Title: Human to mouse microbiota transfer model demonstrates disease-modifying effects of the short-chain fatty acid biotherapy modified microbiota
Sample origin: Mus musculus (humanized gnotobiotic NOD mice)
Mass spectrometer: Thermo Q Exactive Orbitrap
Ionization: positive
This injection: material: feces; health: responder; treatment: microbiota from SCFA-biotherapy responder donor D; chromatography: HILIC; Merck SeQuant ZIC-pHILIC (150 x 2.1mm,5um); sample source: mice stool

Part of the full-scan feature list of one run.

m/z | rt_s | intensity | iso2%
99.0554 | 544 | 2.0e6 | -
181.0724 | 544 | 1.7e6 | -
191.0821 | 545 | 1.9e6 | -
310.0915 | 545 | 1.3e6 | -
166.1079 | 545 | 1.2e6 | -
234.0769 | 545 | 5.3e6 | -
332.1599 | 545 | 5.3e6 | -
265.1021 | 545 | 3.4e6 | -
394.1975 | 545 | 1.2e6 | -
477.2347 | 545 | 1.1e6 | -
215.1109 | 545 | 1.1e6 | -
210.0879 | 546 | 5.1e6 | -
117.0548 | 546 | 4.7e6 | -
357.1836 | 546 | 3.7e6 | -
320.1974 | 546 | 3.2e6 | -
247.1289 | 546 | 1.9e6 | -
380.1757 | 546 | 1.8e6 | -
362.2075 | 546 | 1.6e6 | -
337.1764 | 546 | 1.2e6 | -
292.1178 | 546 | 1.1e6 | -
246.0872 | 547 | 4.8e6 | -
278.1138 | 547 | 1.7e6 | -
354.2027 | 547 | 1.7e6 | -
421.1616 | 547 | 1.2e6 | -
296.1626 | 548 | 2.9e6 | -
295.1652 | 548 | 1.2e6 | -
316.1384 | 549 | 2.3e6 | -
358.1489 | 549 | 1.6e6 | -
185.0815 | 549 | 1.4e6 | -
114.0552 | 549 | 1.3e6 | -
234.0436 | 549 | 1.2e6 | -
180.1190 | 549 | 1.2e6 | -
203.0918 | 550 | 3.0e6 | -
168.1025 | 550 | 2.1e6 | -
376.2236 | 550 | 1.3e6 | -
365.1716 | 550 | 1.2e6 | -
176.1286 | 551 | 6.2e6 | -
345.0875 | 551 | 6.2e6 | -
189.1239 | 551 | 5.0e6 | -
293.1862 | 551 | 4.3e6 | -
298.1476 | 551 | 3.3e6 | -
221.1032 | 551 | 1.4e6 | -
352.1390 | 551 | 1.2e6 | -
129.0550 | 551 | 1.1e6 | -
349.1401 | 552 | 2.7e6 | -
232.0879 | 552 | 1.8e6 | -
233.0595 | 552 | 1.4e6 | -
350.1438 | 552 | 1.4e6 | -
396.1292 | 552 | 1.4e6 | -
263.1325 | 552 | 1.2e6 | -
186.1243 | 552 | 1.2e6 | -
165.0551 | 552 | 1.2e6 | -
159.0769 | 553 | 4.0e6 | -
306.1188 | 553 | 2.2e6 | -
400.1604 | 553 | 1.7e6 | -
146.0603 | 553 | 1.7e6 | -
263.1027 | 553 | 1.7e6 | -
327.1687 | 553 | 1.5e6 | -
352.2237 | 553 | 1.1e6 | -
218.1391 | 554 | 4.1e6 | -
286.1069 | 554 | 1.4e6 | -
340.1873 | 554 | 1.2e6 | -
338.1711 | 555 | 3.9e6 | -
189.0957 | 555 | 2.3e6 | -
208.0834 | 555 | 1.8e6 | -
194.1182 | 555 | 1.3e6 | -
399.1771 | 555 | 1.3e6 | -
368.2182 | 555 | 1.1e6 | -
284.1251 | 555 | 5.8e6 | -
308.1356 | 555 | 4.4e6 | -
336.1920 | 555 | 3.5e6 | -
467.2512 | 555 | 3.1e6 | -
338.1233 | 555 | 1.8e6 | -
160.0973 | 555 | 1.2e6 | -
222.0980 | 555 | 1.1e6 | -
257.1501 | 556 | 2.9e6 | -
213.0874 | 556 | 2.9e6 | -
173.0813 | 556 | 2.7e6 | -
216.0698 | 556 | 2.7e6 | -
220.1085 | 556 | 1.9e6 | -
406.2091 | 557 | 2.9e6 | -
280.2025 | 557 | 1.5e6 | -
341.2634 | 557 | 1.3e6 | -
210.1236 | 557 | 1.3e6 | -
212.1286 | 557 | 1.2e6 | -
209.0926 | 557 | 1.1e6 | -
232.0613 | 558 | 1.4e6 | -
322.1432 | 558 | 1.4e6 | -
286.1418 | 559 | 6.2e6 | -
184.0610 | 559 | 5.8e6 | -
220.0833 | 559 | 1.7e6 | -
366.2135 | 559 | 1.6e6 | -
329.1832 | 559 | 1.5e6 | -
178.1079 | 559 | 1.5e6 | -
416.1553 | 559 | 1.3e6 | -
294.0969 | 559 | 1.1e6 | -
253.0935 | 560 | 6.3e6 | -
172.1085 | 560 | 5.5e6 | -
275.0757 | 560 | 4.5e6 | -
99.0442 | 560 | 4.3e6 | -
110.0602 | 560 | 3.0e6 | -
276.1597 | 560 | 2.6e6 | -
166.0503 | 560 | 2.1e6 | -
318.1817 | 560 | 1.8e6 | -
177.0333 | 560 | 1.6e6 | -
238.1441 | 560 | 1.5e6 | -
237.0860 | 561 | 5.8e6 | -
409.1728 | 561 | 4.0e6 | -
269.1497 | 561 | 3.1e6 | -
198.1130 | 561 | 2.9e6 | -
218.0928 | 561 | 2.3e6 | -
130.0865 | 561 | 1.1e6 | -
271.1300 | 562 | 5.8e6 | -
148.0971 | 562 | 1.6e6 | -
282.1198 | 562 | 1.5e6 | -
367.1501 | 562 | 1.4e6 | -
188.0381 | 562 | 1.4e6 | -
354.1180 | 562 | 1.1e6 | -
254.1142 | 563 | 2.4e6 | -
142.0502 | 563 | 1.5e6 | -
334.1292 | 563 | 1.4e6 | -
142.0618 | 563 | 1.3e6 | -
214.0717 | 564 | 3.6e6 | -
252.1086 | 564 | 2.2e6 | -
168.0330 | 564 | 2.2e6 | -
126.0222 | 564 | 2.1e6 | -
277.0856 | 564 | 1.7e6 | -
324.1664 | 564 | 1.4e6 | -
274.1487 | 564 | 1.4e6 | -
267.1214 | 564 | 1.3e6 | -
326.1225 | 565 | 5.3e6 | -
262.1655 | 565 | 4.3e6 | -
111.0441 | 565 | 3.3e6 | -
364.1869 | 565 | 1.5e6 | -
313.1530 | 565 | 1.4e6 | -
227.1285 | 565 | 1.4e6 | -
386.1442 | 565 | 1.3e6 | -
241.1550 | 565 | 1.4e6 | -
188.0752 | 565 | 1.4e6 | -
350.2079 | 565 | 1.3e6 | -
158.0926 | 565 | 1.1e6 | -
352.1397 | 565 | 1.1e6 | -
360.1649 | 566 | 3.3e6 | -
309.0963 | 566 | 1.6e6 | -
364.2234 | 566 | 1.2e6 | -
113.0347 | 567 | 3.0e6 | -
244.0816 | 567 | 2.0e6 | -
100.0758 | 567 | 1.9e6 | -
291.1079 | 567 | 1.8e6 | -
360.1287 | 567 | 1.6e6 | -
209.1182 | 567 | 1.5e6 | -
383.1459 | 567 | 1.5e6 | -
397.1968 | 567 | 1.5e6 | -
374.2368 | 567 | 1.4e6 | -
334.0929 | 568 | 4.8e6 | -
450.1610 | 568 | 4.6e6 | -
245.1499 | 568 | 3.9e6 | -
187.1083 | 568 | 3.2e6 | -
174.0225 | 568 | 2.9e6 | -
295.1048 | 568 | 2.5e6 | -
186.1130 | 568 | 2.4e6 | -
321.1580 | 568 | 1.9e6 | -
320.1610 | 568 | 1.8e6 | -
382.2081 | 568 | 1.7e6 | -
215.0670 | 568 | 1.7e6 | -
455.1169 | 568 | 1.6e6 | -
303.1348 | 568 | 1.5e6 | -
241.0708 | 568 | 1.3e6 | -
285.0832 | 568 | 1.2e6 | -
206.1392 | 568 | 1.2e6 | -
336.1562 | 568 | 1.1e6 | -
407.1848 | 568 | 1.1e6 | -
225.1238 | 569 | 4.5e6 | -
396.1934 | 569 | 2.8e6 | -
260.1332 | 569 | 1.6e6 | -
209.0540 | 569 | 1.5e6 | -
118.0864 | 569 | 1.3e6 | -
323.1971 | 570 | 1.3e6 | -
394.1979 | 570 | 1.1e6 | -
394.1617 | 571 | 1.6e6 | -
291.0858 | 571 | 1.2e6 | -
387.1759 | 572 | 4.7e6 | -
224.1035 | 572 | 3.5e6 | -
146.1178 | 572 | 3.4e6 | -
376.1603 | 572 | 3.0e6 | -
355.1865 | 572 | 1.7e6 | -
172.0608 | 572 | 1.3e6 | -
196.0835 | 572 | 1.2e6 | -
112.0395 | 573 | 6.0e6 | -
215.1392 | 573 | 4.9e6 | -
374.2075 | 573 | 2.1e6 | -
201.1240 | 573 | 1.7e6 | -
250.1292 | 574 | 2.2e6 | -
224.1135 | 574 | 1.9e6 | -
376.1867 | 574 | 1.8e6 | -
829.1836 | 574 | 1.4e6 | -
313.1074 | 574 | 1.2e6 | -
189.0764 | 574 | 1.1e6 | -
233.0924 | 574 | 1.1e6 | -
114.0663 | 574 | 6.3e6 | -
